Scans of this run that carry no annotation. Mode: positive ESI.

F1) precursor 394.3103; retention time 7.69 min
394.3140,999;174.0912,650;188.1067,249;95.0855,159;216.1381,128;242.1538,119;244.1693,111;109.1011,109;202.1223,97;256.1691,87;230.1537,86;81.0700,85;123.1168,81;190.1222,67;270.1845,58;228.1379,52;137.1324,48;160.0756,42

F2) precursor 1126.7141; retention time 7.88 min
596.3550,999;564.3287,853;553.3503,236;520.3394,183;428.2928,162;488.3131,97;446.3034,57;504.3095,43

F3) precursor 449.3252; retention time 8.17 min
449.3211,999;311.2731,466;205.1950,366;329.2824,264;95.0856,242;109.1011,180;107.0854,149;371.2934,140;149.1324,136;159.1167,132;135.1167,130;133.1012,124;81.0700,119;173.1329,115;121.1012,115;347.2950,111;119.0855,111;123.0803,108

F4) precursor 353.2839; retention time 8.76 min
353.2811,999;95.0853,300;177.1633,277;175.1114,269;109.1012,241;149.0961,216;189.1271,214;335.2733,213;215.1436,206;201.1262,203;143.0854,187;163.1478,156;161.0956,150;107.0848,127;131.0848,117;159.1161,115;133.1004,114;121.1007,113

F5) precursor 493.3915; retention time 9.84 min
418.3465,999;230.1540,749;266.1904,271;200.1430,222;273.1728,172;433.3713,156;478.3674,117;244.1690,104;202.1591,99;272.1654,75;252.1757,72;268.2041,65;432.7852,58;264.0742,58;215.0147,56;457.9233,54;88.0472,51

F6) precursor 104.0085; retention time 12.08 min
97.0075,999;62.9294,420;78.9971,132;99.0031,68;60.9868,44

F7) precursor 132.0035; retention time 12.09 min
72.9373,999;90.9476,718;113.9636,697;122.0191,673;90.9032,360;99.0031,349;62.9294,311;121.9660,279;108.9581,223;97.0076,100;88.0042,69;108.9138,53;73.0286,44;126.9241,43

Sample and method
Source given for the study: environmental samples
MS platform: Q Exactive
Preparation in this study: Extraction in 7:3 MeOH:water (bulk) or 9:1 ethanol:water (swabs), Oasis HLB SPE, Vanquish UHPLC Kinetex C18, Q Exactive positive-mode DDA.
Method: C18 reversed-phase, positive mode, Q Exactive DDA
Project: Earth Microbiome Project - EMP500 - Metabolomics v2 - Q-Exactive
